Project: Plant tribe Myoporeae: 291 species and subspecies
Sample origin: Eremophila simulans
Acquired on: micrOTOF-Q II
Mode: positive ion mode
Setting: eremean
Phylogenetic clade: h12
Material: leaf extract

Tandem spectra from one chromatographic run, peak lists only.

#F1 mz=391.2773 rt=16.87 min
1) 91.052/3
2) 93.072/4
3) 95.084/11
4) 109.104/4
5) 119.086/5
6) 121.101/3
7) 131.085/5
8) 133.101/100
9) 134.106/9
10) 145.096/3
11) 147.130/3
12) 161.136/4
13) 174.131/3
14) 215.133/4
15) 247.197/4
16) 257.243/4
17) 285.220/5
18) 303.233/32
19) 303.291/6
20) 306.116/3
21) 376.262/14

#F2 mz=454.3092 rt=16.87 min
1) 81.066/5
2) 95.083/5
3) 133.100/24
4) 135.117/9
5) 161.143/9
6) 189.125/5
7) 207.140/9
8) 244.182/5
9) 285.224/7
10) 303.233/100
11) 304.233/22
12) 305.238/7

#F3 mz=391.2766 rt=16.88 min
1) 81.068/7
2) 95.087/13
3) 105.069/10
4) 107.097/4
5) 109.104/5
6) 123.127/4
7) 133.101/100
8) 134.103/17
9) 147.113/8
10) 149.128/4
11) 151.113/5
12) 159.114/5
13) 161.129/4
14) 173.133/7
15) 209.158/8
16) 221.150/3
17) 221.186/4
18) 223.170/4
19) 224.242/4
20) 257.226/5
21) 267.229/5
22) 285.219/8
23) 286.255/5
24) 287.242/5
25) 303.236/22
26) 304.237/7
27) 376.260/16
28) 389.300/3

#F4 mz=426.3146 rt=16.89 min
1) 81.072/3
2) 95.084/14
3) 105.070/4
4) 109.100/6
5) 133.100/43
6) 134.114/8
7) 135.120/7
8) 147.116/7
9) 148.115/4
10) 149.158/3
11) 151.110/4
12) 157.096/3
13) 159.116/4
14) 161.136/6
15) 173.133/9
16) 181.120/4
17) 187.151/5
18) 189.121/4
19) 189.153/5
20) 207.142/3
21) 229.201/6
22) 257.190/22
23) 258.193/3
24) 285.220/12
25) 286.233/4
26) 303.231/100
27) 304.238/20
28) 305.238/3

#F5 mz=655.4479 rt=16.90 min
1) 133.101/21
2) 147.117/7
3) 231.141/10
4) 257.192/12
5) 267.207/7
6) 271.205/35
7) 272.210/10
8) 275.194/20
9) 285.221/45
10) 286.224/14
11) 289.210/11
12) 299.195/21
13) 301.223/17
14) 303.230/32
15) 304.230/8
16) 317.213/66
17) 318.227/12
18) 335.219/25
19) 336.232/7
20) 607.437/14
21) 608.431/12
22) 619.432/100
23) 620.438/45
24) 621.446/10
25) 636.441/8
26) 637.442/48
27) 638.448/25
28) 639.466/8

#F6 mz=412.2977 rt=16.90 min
1) 95.082/6
2) 97.027/6
3) 109.097/7
4) 123.114/5
5) 133.103/41
6) 134.104/9
7) 196.137/6
8) 199.148/7
9) 208.141/8
10) 229.197/7
11) 231.165/6
12) 244.173/5
13) 245.202/5
14) 247.194/5
15) 285.226/7
16) 288.157/5
17) 303.231/100
18) 304.239/14
19) 305.235/7

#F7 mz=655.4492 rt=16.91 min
1) 133.102/26
2) 187.149/10
3) 254.203/6
4) 257.189/15
5) 271.205/37
6) 272.212/10
7) 273.218/8
8) 275.199/24
9) 285.219/43
10) 286.229/7
11) 289.221/9
12) 299.199/21
13) 301.214/12
14) 303.230/32
15) 304.240/7
16) 315.200/9
17) 316.189/8
18) 317.212/81
19) 318.213/20
20) 335.220/27
21) 607.447/18
22) 608.432/10
23) 619.437/100
24) 620.434/56
25) 621.424/12
26) 637.449/64
27) 638.443/29
28) 639.455/7

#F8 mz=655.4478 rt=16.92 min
1) 133.101/15
2) 173.130/6
3) 243.203/7
4) 257.191/22
5) 258.183/5
6) 267.210/7
7) 271.206/34
8) 272.209/6
9) 275.201/26
10) 276.204/6
11) 285.220/38
12) 286.224/13
13) 289.213/7
14) 299.199/18
15) 301.216/9
16) 303.230/28
17) 317.210/78
18) 318.219/17
19) 335.222/25
20) 336.228/6
21) 607.430/18
22) 608.432/7
23) 619.435/100
24) 620.436/49
25) 621.448/8
26) 637.451/55
27) 638.449/33
28) 639.450/8

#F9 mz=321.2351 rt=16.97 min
1) 81.070/35
2) 91.055/19
3) 93.071/19
4) 95.085/59
5) 105.069/21
6) 107.086/25
7) 109.104/12
8) 119.085/28
9) 121.101/16
10) 131.082/13
11) 133.101/100
12) 134.106/14
13) 135.115/41
14) 145.101/13
15) 147.115/37
16) 149.131/26
17) 159.119/12
18) 161.131/27
19) 163.147/17
20) 173.134/24
21) 177.126/12
22) 195.138/22
23) 207.135/33
24) 209.150/14
25) 257.195/11
26) 275.231/18
27) 303.234/41
28) 304.253/13

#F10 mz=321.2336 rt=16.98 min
1) 69.070/8
2) 81.069/25
3) 91.055/13
4) 93.068/20
5) 95.084/45
6) 105.070/19
7) 107.084/15
8) 109.102/19
9) 119.084/27
10) 121.100/9
11) 133.101/100
12) 134.105/16
13) 135.116/30
14) 145.101/12
15) 147.116/33
16) 149.131/17
17) 159.115/11
18) 161.132/22
19) 173.135/14
20) 175.147/11
21) 187.141/8
22) 189.165/9
23) 195.135/10
24) 207.138/22
25) 229.193/8
26) 275.235/10
27) 303.230/36
28) 304.231/11

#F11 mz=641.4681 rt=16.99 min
1) 133.100/7
2) 273.212/3
3) 275.244/3
4) 285.214/4
5) 289.250/4
6) 291.232/6
7) 301.218/5
8) 303.232/100
9) 304.232/20
10) 304.344/3
11) 305.218/3
12) 319.253/3
13) 321.179/3
14) 321.245/21
15) 322.245/7
16) 323.192/3
17) 591.432/3
18) 604.413/2
19) 606.138/3

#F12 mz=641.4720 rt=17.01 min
1) 133.102/8
2) 147.173/2
3) 153.131/2
4) 207.140/2
5) 285.220/4
6) 289.242/2
7) 291.233/5
8) 301.221/4
9) 301.277/3
10) 303.231/100
11) 304.235/18
12) 318.225/3
13) 321.241/33
14) 322.251/8
15) 323.246/3
16) 335.223/3
17) 445.269/2
18) 527.286/2

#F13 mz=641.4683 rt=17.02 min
1) 105.071/3
2) 131.090/3
3) 133.100/5
4) 181.941/2
5) 207.137/3
6) 243.179/4
7) 271.251/3
8) 273.224/2
9) 275.237/3
10) 275.294/2
11) 285.219/8
12) 287.227/3
13) 291.230/3
14) 303.232/100
15) 304.233/24
16) 319.213/3
17) 320.181/2
18) 321.243/20
19) 322.243/8
20) 400.259/3
21) 604.526/2
22) 621.462/3
23) 623.416/3

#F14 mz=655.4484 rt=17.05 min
1) 133.100/21
2) 187.147/5
3) 231.134/5
4) 257.193/12
5) 271.204/22
6) 272.201/4
7) 275.203/13
8) 285.222/35
9) 286.229/10
10) 289.212/10
11) 299.201/12
12) 300.206/5
13) 301.220/12
14) 303.231/15
15) 304.237/6
16) 317.211/57
17) 318.217/13
18) 335.226/17
19) 336.238/5
20) 601.439/5
21) 607.436/15
22) 608.444/7
23) 619.435/100
24) 620.439/44
25) 621.436/8
26) 637.444/37
27) 638.449/20
28) 639.442/5

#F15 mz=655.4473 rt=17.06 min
1) 133.102/24
2) 253.191/5
3) 257.192/18
4) 267.207/7
5) 271.206/22
6) 272.204/5
7) 275.196/21
8) 285.220/31
9) 286.224/12
10) 289.217/7
11) 299.202/14
12) 300.199/5
13) 301.218/10
14) 303.240/13
15) 304.233/6
16) 317.211/54
17) 318.213/13
18) 319.218/5
19) 335.223/23
20) 336.229/6
21) 607.432/12
22) 608.440/7
23) 619.432/100
24) 620.435/35
25) 621.448/8
26) 637.443/49
27) 638.448/18
28) 639.449/5

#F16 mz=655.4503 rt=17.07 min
1) 133.101/10
2) 233.142/4
3) 257.191/12
4) 267.211/5
5) 271.208/34
6) 272.206/7
7) 273.217/4
8) 275.200/20
9) 285.221/35
10) 286.226/11
11) 289.221/7
12) 299.197/13
13) 301.218/13
14) 303.233/15
15) 304.234/7
16) 317.211/46
17) 318.216/11
18) 335.220/27
19) 336.222/6
20) 607.427/11
21) 608.441/4
22) 608.522/4
23) 619.435/100
24) 620.443/41
25) 621.437/10
26) 637.444/40
27) 638.445/22
28) 638.536/6

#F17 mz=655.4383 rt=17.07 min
1) 133.101/21
2) 173.133/4
3) 253.196/4
4) 257.191/14
5) 257.254/4
6) 267.213/4
7) 271.207/22
8) 272.205/6
9) 275.203/13
10) 285.222/35
11) 286.225/5
12) 289.221/7
13) 299.197/11
14) 301.215/4
15) 303.229/15
16) 304.235/8
17) 317.210/55
18) 318.215/13
19) 335.220/23
20) 336.232/4
21) 607.432/12
22) 608.444/4
23) 619.432/100
24) 620.443/33
25) 621.450/9
26) 637.446/37
27) 638.450/18
28) 639.514/5

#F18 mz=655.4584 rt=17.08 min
1) 133.101/24
2) 147.076/6
3) 161.098/9
4) 217.155/6
5) 253.201/7
6) 257.193/15
7) 271.203/33
8) 275.201/26
9) 285.220/47
10) 286.223/9
11) 289.215/15
12) 299.200/21
13) 301.214/16
14) 303.235/29
15) 317.211/77
16) 318.213/16
17) 319.224/8
18) 335.223/32
19) 336.223/8
20) 601.410/6
21) 607.427/26
22) 608.426/7
23) 619.431/100
24) 620.431/53
25) 621.441/10
26) 637.445/55
27) 638.441/29
28) 638.574/6

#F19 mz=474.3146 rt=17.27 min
1) 85.061/3
2) 91.057/5
3) 105.070/7
4) 133.103/53
5) 134.108/5
6) 135.111/5
7) 147.122/6
8) 161.139/4
9) 173.136/4
10) 176.151/4
11) 189.122/3
12) 190.126/3
13) 207.143/6
14) 209.152/6
15) 257.189/10
16) 258.198/4
17) 267.207/6
18) 285.220/10
19) 303.232/100
20) 304.240/14
21) 305.241/4
22) 315.166/3
23) 456.372/3

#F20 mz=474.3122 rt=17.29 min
1) 95.089/6
2) 97.097/3
3) 109.100/4
4) 123.122/4
5) 125.165/3
6) 133.103/37
7) 134.104/7
8) 135.118/4
9) 147.115/3
10) 161.138/5
11) 175.151/4
12) 187.151/6
13) 189.131/4
14) 195.140/3
15) 205.124/3
16) 207.144/3
17) 209.152/7
18) 209.185/4
19) 229.180/3
20) 247.166/3
21) 257.192/10
22) 258.228/4
23) 267.234/3
24) 285.213/5
25) 286.220/5
26) 303.234/100
27) 304.237/26
28) 305.230/5

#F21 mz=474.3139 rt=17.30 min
1) 81.071/2
2) 95.088/5
3) 107.084/4
4) 109.099/3
5) 133.101/38
6) 134.106/4
7) 135.117/3
8) 145.097/2
9) 147.121/3
10) 161.133/3
11) 173.132/2
12) 175.147/3
13) 189.117/3
14) 195.137/4
15) 207.138/3
16) 221.142/2
17) 229.195/4
18) 247.174/2
19) 257.187/12
20) 257.289/2
21) 258.194/2
22) 267.212/2
23) 285.221/6
24) 286.223/2
25) 303.231/100
26) 304.235/17
27) 305.241/3
28) 411.212/2

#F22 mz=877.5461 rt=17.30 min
1) 133.099/12
2) 303.233/100
3) 304.233/24
4) 391.439/3
5) 439.368/2
6) 440.297/4

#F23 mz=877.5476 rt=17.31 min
1) 133.101/19
2) 285.208/4
3) 303.231/100
4) 303.339/3
5) 304.240/18
6) 305.230/5
7) 421.265/2
8) 439.287/3
9) 439.372/2
10) 826.656/2

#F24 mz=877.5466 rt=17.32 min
1) 133.101/15
2) 285.226/5
3) 303.230/100
4) 304.231/30
5) 305.237/3
6) 362.196/2
7) 421.271/2
8) 439.293/4
9) 703.860/2

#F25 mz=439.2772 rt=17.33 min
1) 81.073/6
2) 95.090/6
3) 97.062/6
4) 133.100/100
5) 134.107/13
6) 159.129/5
7) 161.131/5
8) 187.141/5
9) 207.131/7
10) 215.193/6
11) 219.131/5
12) 285.221/5
13) 289.193/5
14) 303.233/40
15) 304.234/15

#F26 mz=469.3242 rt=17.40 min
1) 120.097/61
2) 123.082/50
3) 133.100/94
4) 147.127/51
5) 149.096/51
6) 161.090/57
7) 164.052/53
8) 167.108/47
9) 187.147/78
10) 189.166/55
11) 235.169/57
12) 275.226/53
13) 285.206/64
14) 357.387/50
15) 423.323/100
16) 423.398/46
17) 449.289/47

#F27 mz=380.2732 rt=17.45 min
1) 93.071/6
2) 95.085/5
3) 96.090/4
4) 131.088/6
5) 143.130/4
6) 145.101/10
7) 147.117/5
8) 159.116/28
9) 160.116/6
10) 163.150/4
11) 187.158/5
12) 216.180/4
13) 227.146/4
14) 229.196/28
15) 230.213/3
16) 242.177/4
17) 257.222/7
18) 265.198/4
19) 285.213/5
20) 291.263/4
21) 301.208/7
22) 302.209/4
23) 315.307/4
24) 317.247/100
25) 318.255/21

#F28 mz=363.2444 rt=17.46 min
1) 69.068/8
2) 81.070/13
3) 82.089/5
4) 83.081/5
5) 95.088/7
6) 107.088/10
7) 131.090/5
8) 133.101/12
9) 145.105/6
10) 159.116/100
11) 160.119/13
12) 160.148/6
13) 161.129/7
14) 163.166/6
15) 173.134/11
16) 175.153/5
17) 187.148/7
18) 197.130/5
19) 211.142/6
20) 229.196/56
21) 230.203/11
22) 241.062/5
23) 257.228/16
24) 303.225/9
25) 317.248/74
26) 318.253/16

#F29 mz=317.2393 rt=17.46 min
1) 69.070/8
2) 81.071/5
3) 83.086/6
4) 91.054/13
5) 93.069/7
6) 95.085/7
7) 105.071/14
8) 109.107/5
9) 119.087/13
10) 129.067/5
11) 131.084/19
12) 133.101/29
13) 145.104/16
14) 147.120/6
15) 149.131/9
16) 159.115/100
17) 160.121/10
18) 163.110/5
19) 163.140/6
20) 169.098/5
21) 173.127/7
22) 185.136/7
23) 187.149/11
24) 199.146/5
25) 229.195/17
26) 241.158/8
27) 273.223/14
28) 301.224/11

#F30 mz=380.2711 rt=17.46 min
1) 79.056/2
2) 83.084/4
3) 93.068/3
4) 105.071/3
5) 122.107/2
6) 133.100/5
7) 145.103/5
8) 159.119/30
9) 160.122/5
10) 163.142/2
11) 171.105/3
12) 187.118/2
13) 187.147/6
14) 188.149/2
15) 195.127/3
16) 229.195/27
17) 230.204/6
18) 236.164/3
19) 257.220/5
20) 261.184/2
21) 275.252/3
22) 301.225/2
23) 317.247/100
24) 318.249/24
25) 319.252/2
26) 319.300/2
27) 345.236/2
28) 363.289/3

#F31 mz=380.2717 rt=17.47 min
1) 81.070/3
2) 83.088/3
3) 105.072/2
4) 119.104/3
5) 123.119/2
6) 131.080/2
7) 133.104/3
8) 147.114/4
9) 157.111/2
10) 159.117/41
11) 187.148/4
12) 201.159/2
13) 229.193/30
14) 230.204/6
15) 231.213/2
16) 233.151/2
17) 234.141/2
18) 242.165/2
19) 257.224/5
20) 275.231/3
21) 301.214/2
22) 302.225/2
23) 303.245/2
24) 317.248/100
25) 318.248/31
26) 319.255/3
27) 337.324/2
28) 345.240/3

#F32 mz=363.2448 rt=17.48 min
1) 81.069/4
2) 83.086/4
3) 93.069/4
4) 95.086/5
5) 119.085/3
6) 131.083/4
7) 133.102/13
8) 135.119/3
9) 145.103/8
10) 147.120/6
11) 149.094/2
12) 159.117/100
13) 160.122/10
14) 161.131/4
15) 173.136/8
16) 187.149/10
17) 201.165/5
18) 215.183/4
19) 216.166/3
20) 221.140/3
21) 229.192/59
22) 230.198/12
23) 255.146/2
24) 257.224/12
25) 275.236/3
26) 285.220/3
27) 317.246/84
28) 318.253/17

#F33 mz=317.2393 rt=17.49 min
1) 69.071/3
2) 81.069/4
3) 83.083/4
4) 93.068/5
5) 95.085/8
6) 97.097/3
7) 105.067/5
8) 107.087/10
9) 109.100/3
10) 121.101/5
11) 131.083/9
12) 133.101/10
13) 135.116/4
14) 145.098/11
15) 147.118/7
16) 159.116/100
17) 160.123/10
18) 161.132/3
19) 173.139/6
20) 187.149/7
21) 197.138/2
22) 199.147/5
23) 229.194/6
24) 257.228/2
25) 273.217/5
26) 283.205/3
27) 299.199/2
28) 301.219/4

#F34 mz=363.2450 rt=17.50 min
1) 69.068/3
2) 81.069/5
3) 83.086/6
4) 95.086/6
5) 119.086/3
6) 131.083/3
7) 133.098/13
8) 145.100/8
9) 147.121/2
10) 159.118/100
11) 159.199/2
12) 160.122/12
13) 161.132/4
14) 163.152/6
15) 173.137/6
16) 175.145/4
17) 187.147/12
18) 201.165/4
19) 229.195/50
20) 230.199/9
21) 257.233/11
22) 258.228/5
23) 275.236/3
24) 285.215/2
25) 317.247/76
26) 318.250/17
27) 319.250/3
28) 345.242/2

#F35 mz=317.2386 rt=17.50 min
1) 79.053/3
2) 81.069/6
3) 83.088/2
4) 91.052/5
5) 93.069/4
6) 95.085/5
7) 105.068/4
8) 107.087/3
9) 119.085/3
10) 121.105/2
11) 131.084/7
12) 133.105/8
13) 145.102/9
14) 147.115/5
15) 149.130/3
16) 157.105/2
17) 159.117/100
18) 160.123/14
19) 161.130/3
20) 173.132/5
21) 187.146/12
22) 188.150/3
23) 199.149/3
24) 201.168/2
25) 229.196/13
26) 273.218/5
27) 301.227/3
28) 317.241/4

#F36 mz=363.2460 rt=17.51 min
1) 81.070/5
2) 83.085/5
3) 93.067/3
4) 95.084/5
5) 105.070/3
6) 121.102/4
7) 131.083/4
8) 133.101/14
9) 134.105/3
10) 145.101/9
11) 147.122/3
12) 159.117/100
13) 160.121/14
14) 161.130/4
15) 163.151/6
16) 173.132/8
17) 175.148/3
18) 187.148/15
19) 201.161/5
20) 223.171/3
21) 229.195/70
22) 230.199/11
23) 257.227/15
24) 275.240/4
25) 285.221/3
26) 317.246/92
27) 318.251/22
28) 319.279/3

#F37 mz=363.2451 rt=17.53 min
1) 83.087/7
2) 93.068/3
3) 95.085/6
4) 105.071/3
5) 109.099/3
6) 123.115/3
7) 131.084/5
8) 133.102/13
9) 134.107/3
10) 145.101/4
11) 146.102/2
12) 147.115/5
13) 159.117/97
14) 160.124/11
15) 163.148/3
16) 173.133/6
17) 185.133/2
18) 187.149/15
19) 188.150/3
20) 201.163/3
21) 229.194/56
22) 230.195/13
23) 231.197/2
24) 257.223/12
25) 275.234/4
26) 303.228/4
27) 317.249/100
28) 318.249/21

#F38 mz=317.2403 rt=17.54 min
1) 81.069/7
2) 83.085/3
3) 91.054/3
4) 93.068/4
5) 95.086/8
6) 105.070/10
7) 107.087/5
8) 109.100/3
9) 119.084/7
10) 121.100/5
11) 127.124/2
12) 131.084/8
13) 133.100/12
14) 145.101/9
15) 147.120/2
16) 159.117/100
17) 160.119/13
18) 161.133/4
19) 163.154/3
20) 173.131/7
21) 187.148/11
22) 188.163/3
23) 200.146/2
24) 213.127/2
25) 227.185/3
26) 229.197/10
27) 273.220/3
28) 301.220/3

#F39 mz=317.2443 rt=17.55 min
1) 69.068/3
2) 81.069/10
3) 83.089/6
4) 93.069/7
5) 95.085/5
6) 97.063/4
7) 105.073/4
8) 107.086/8
9) 119.084/7
10) 121.098/4
11) 131.087/6
12) 133.100/14
13) 145.101/11
14) 147.075/3
15) 147.120/3
16) 159.117/100
17) 160.116/7
18) 161.131/8
19) 163.145/3
20) 173.132/12
21) 177.124/3
22) 187.142/5
23) 189.127/3
24) 197.149/4
25) 199.144/4
26) 229.193/12
27) 273.227/7
28) 301.215/6

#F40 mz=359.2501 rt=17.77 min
1) 81.071/8
2) 91.051/8
3) 91.073/6
4) 93.076/9
5) 95.084/23
6) 97.058/8
7) 105.072/15
8) 119.086/8
9) 123.117/7
10) 131.084/13
11) 133.101/100
12) 134.108/12
13) 145.104/7
14) 147.117/23
15) 151.112/13
16) 159.117/10
17) 163.115/7
18) 163.145/9
19) 173.128/13
20) 187.149/16
21) 191.146/6
22) 195.074/6
23) 225.151/9
24) 229.193/8
25) 230.225/8
26) 257.222/6
27) 267.209/13
28) 285.223/13

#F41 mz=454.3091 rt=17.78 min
1) 95.083/8
2) 99.090/6
3) 109.099/5
4) 133.101/69
5) 134.103/10
6) 135.114/13
7) 145.102/6
8) 147.118/5
9) 150.102/5
10) 151.111/11
11) 159.136/6
12) 161.138/7
13) 187.145/11
14) 195.059/5
15) 211.147/6
16) 241.187/4
17) 247.297/5
18) 257.192/6
19) 257.227/7
20) 257.285/6
21) 265.182/7
22) 267.210/6
23) 285.221/42
24) 286.224/9
25) 359.257/100
26) 360.257/25
27) 420.994/5

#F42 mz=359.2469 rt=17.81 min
1) 81.068/9
2) 93.071/9
3) 95.087/10
4) 105.071/8
5) 107.086/12
6) 121.101/4
7) 123.115/5
8) 131.081/4
9) 133.101/100
10) 134.106/15
11) 143.083/4
12) 145.103/7
13) 147.115/13
14) 149.134/4
15) 151.107/6
16) 159.125/4
17) 161.131/9
18) 173.138/10
19) 187.145/18
20) 187.187/4
21) 189.123/5
22) 203.103/4
23) 255.236/4
24) 257.222/5
25) 267.221/5
26) 268.206/4
27) 285.217/9
28) 286.231/6

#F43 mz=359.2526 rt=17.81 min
1) 69.068/4
2) 81.071/14
3) 91.054/8
4) 93.068/10
5) 95.088/5
6) 105.071/11
7) 107.085/8
8) 109.105/4
9) 117.075/3
10) 121.103/3
11) 133.101/100
12) 134.103/16
13) 134.140/4
14) 147.116/4
15) 151.112/4
16) 159.120/5
17) 159.143/6
18) 161.133/10
19) 163.145/5
20) 173.151/11
21) 185.138/5
22) 187.148/8
23) 197.126/6
24) 211.148/5
25) 243.199/4
26) 267.211/5
27) 285.222/16
28) 286.221/4

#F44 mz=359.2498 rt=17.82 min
1) 67.055/5
2) 81.070/4
3) 91.055/5
4) 93.071/10
5) 95.085/10
6) 105.071/12
7) 106.071/5
8) 107.084/5
9) 109.106/5
10) 119.084/6
11) 131.086/7
12) 133.102/100
13) 134.106/7
14) 135.113/5
15) 145.097/8
16) 147.113/10
17) 151.109/7
18) 157.076/5
19) 159.119/10
20) 173.134/9
21) 186.135/5
22) 187.148/14
23) 189.143/9
24) 203.158/5
25) 267.205/6
26) 268.222/7
27) 285.219/9
28) 286.220/4

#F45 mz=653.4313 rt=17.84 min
1) 127.117/10
2) 133.100/29
3) 261.163/8
4) 271.204/24
5) 275.205/14
6) 285.217/24
7) 289.216/12
8) 299.199/24
9) 299.260/11
10) 300.193/8
11) 301.214/51
12) 302.223/22
13) 303.233/35
14) 304.232/9
15) 317.217/55
16) 318.202/11
17) 319.230/14
18) 333.195/12
19) 335.215/20
20) 617.414/21
21) 618.422/11
22) 618.474/13
23) 619.431/12
24) 635.427/100
25) 636.441/37
26) 637.395/14
27) 637.454/18
28) 638.456/9

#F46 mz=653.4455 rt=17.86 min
1) 133.102/55
2) 175.141/9
3) 221.141/9
4) 257.191/18
5) 271.205/29
6) 273.204/9
7) 275.195/21
8) 283.212/11
9) 285.227/20
10) 289.220/13
11) 299.210/20
12) 301.220/39
13) 302.223/18
14) 303.227/17
15) 304.235/11
16) 315.194/15
17) 317.212/78
18) 318.213/19
19) 319.231/20
20) 331.187/10
21) 333.208/9
22) 617.424/16
23) 618.415/11
24) 618.467/11
25) 619.431/12
26) 635.427/100
27) 636.434/48
28) 637.448/17

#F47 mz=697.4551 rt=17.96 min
1) 133.101/41
2) 257.189/17
3) 271.209/29
4) 272.210/10
5) 275.202/22
6) 276.203/9
7) 285.221/50
8) 286.222/11
9) 289.217/20
10) 299.205/22
11) 301.216/10
12) 303.233/27
13) 304.230/14
14) 317.211/95
15) 318.219/14
16) 335.220/34
17) 336.224/15
18) 345.232/9
19) 601.427/10
20) 619.435/100
21) 620.436/32
22) 621.443/12
23) 637.462/26
24) 638.463/12
25) 679.460/44
26) 680.463/22
27) 680.571/8
28) 681.450/10

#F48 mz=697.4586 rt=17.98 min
1) 119.090/11
2) 133.101/54
3) 147.079/10
4) 161.095/10
5) 173.134/14
6) 257.191/26
7) 258.204/10
8) 271.208/53
9) 272.219/11
10) 275.197/34
11) 285.219/72
12) 286.228/16
13) 299.197/28
14) 303.233/35
15) 304.238/10
16) 304.288/11
17) 317.211/100
18) 318.217/17
19) 335.216/32
20) 617.409/11
21) 618.412/11
22) 619.430/76
23) 620.432/53
24) 637.450/43
25) 637.547/16
26) 638.456/15
27) 679.461/61
28) 680.459/38

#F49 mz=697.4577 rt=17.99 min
1) 133.101/49
2) 257.190/20
3) 257.215/17
4) 271.203/44
5) 275.205/30
6) 276.223/10
7) 285.222/58
8) 286.225/20
9) 289.213/15
10) 299.198/27
11) 300.201/10
12) 301.221/16
13) 303.230/27
14) 315.186/9
15) 317.212/71
16) 318.214/16
17) 319.210/9
18) 333.221/12
19) 335.223/27
20) 617.432/9
21) 619.438/100
22) 620.451/50
23) 637.442/26
24) 637.513/19
25) 638.438/16
26) 679.457/52
27) 680.454/26
28) 681.449/10

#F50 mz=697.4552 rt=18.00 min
1) 123.113/9
2) 133.102/33
3) 134.100/8
4) 253.196/14
5) 257.198/18
6) 258.188/10
7) 271.206/44
8) 272.208/8
9) 275.200/25
10) 285.224/51
11) 289.218/15
12) 299.196/24
13) 301.210/11
14) 303.230/31
15) 304.233/10
16) 317.212/89
17) 318.211/26
18) 319.239/9
19) 335.219/25
20) 336.226/9
21) 601.416/10
22) 619.432/100
23) 620.436/37
24) 621.453/9
25) 637.468/29
26) 638.448/16
27) 679.456/52
28) 680.454/19

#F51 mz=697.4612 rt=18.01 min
1) 133.101/40
2) 161.094/10
3) 245.189/11
4) 257.194/17
5) 271.204/56
6) 272.212/15
7) 275.202/31
8) 276.202/11
9) 285.222/53
10) 286.222/14
11) 289.218/20
12) 299.198/31
13) 301.204/12
14) 303.231/34
15) 317.211/100
16) 318.211/16
17) 335.220/34
18) 336.217/11
19) 618.432/10
20) 619.438/93
21) 619.566/15
22) 620.435/46
23) 621.434/14
24) 637.446/30
25) 638.433/16
26) 679.470/55
27) 680.453/44
28) 681.472/14
